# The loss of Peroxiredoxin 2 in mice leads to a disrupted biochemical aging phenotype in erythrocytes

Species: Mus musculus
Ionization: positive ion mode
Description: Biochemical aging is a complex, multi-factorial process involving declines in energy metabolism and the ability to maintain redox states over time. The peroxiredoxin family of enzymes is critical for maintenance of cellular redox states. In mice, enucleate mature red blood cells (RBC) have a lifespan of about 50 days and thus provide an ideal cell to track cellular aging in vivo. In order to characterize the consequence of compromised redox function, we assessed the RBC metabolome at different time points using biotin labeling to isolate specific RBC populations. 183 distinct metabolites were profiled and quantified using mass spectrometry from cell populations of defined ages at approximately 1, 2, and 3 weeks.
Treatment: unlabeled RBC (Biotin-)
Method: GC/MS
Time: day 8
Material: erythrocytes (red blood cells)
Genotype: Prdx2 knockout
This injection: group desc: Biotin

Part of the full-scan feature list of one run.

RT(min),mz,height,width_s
15.24,178.2,7.4e4,3
15.24,327.0,2.4e5,13
15.24,264.7,1.1e5,3
15.25,431.2,8.9e4,5
15.25,251.1,1.4e5,2
15.25,266.4,1.3e5,2
15.25,339.3,8.5e4,2
15.26,177.9,6.9e4,2
15.26,103.1,7.2e4,4
15.27,91.0,7.5e4,4
15.27,190.4,1.2e5,1
15.27,131.1,8.5e4,5
15.27,399.1,7.4e4,2
15.27,429.1,2.7e5,34
15.27,176.2,7.4e4,3
15.28,145.9,8.7e4,3
15.28,132.2,8.1e4,3
15.28,71.3,8.7e4,4
15.29,203.3,8.8e4,2
15.29,76.9,8.5e4,3
15.29,97.0,1.2e5,2
15.29,339.7,9.8e4,1
15.30,295.3,8.2e4,1
15.30,119.0,1.1e5,11
15.30,266.2,8.4e4,4
15.30,195.2,1.0e5,2
15.30,329.0,7.0e4,7
15.31,71.7,8.5e4,1
15.31,145.9,7.7e4,2
15.31,78.0,6.7e4,2
15.31,204.3,1.3e5,3
15.31,269.0,8.0e4,4
15.31,178.2,7.1e4,3
15.31,85.1,7.1e4,2
15.32,340.2,1.4e5,3
15.32,190.2,9.4e4,3
15.32,196.9,1.0e5,3
15.32,71.1,9.5e4,3
15.32,400.9,6.8e4,2
15.33,189.0,7.7e4,3
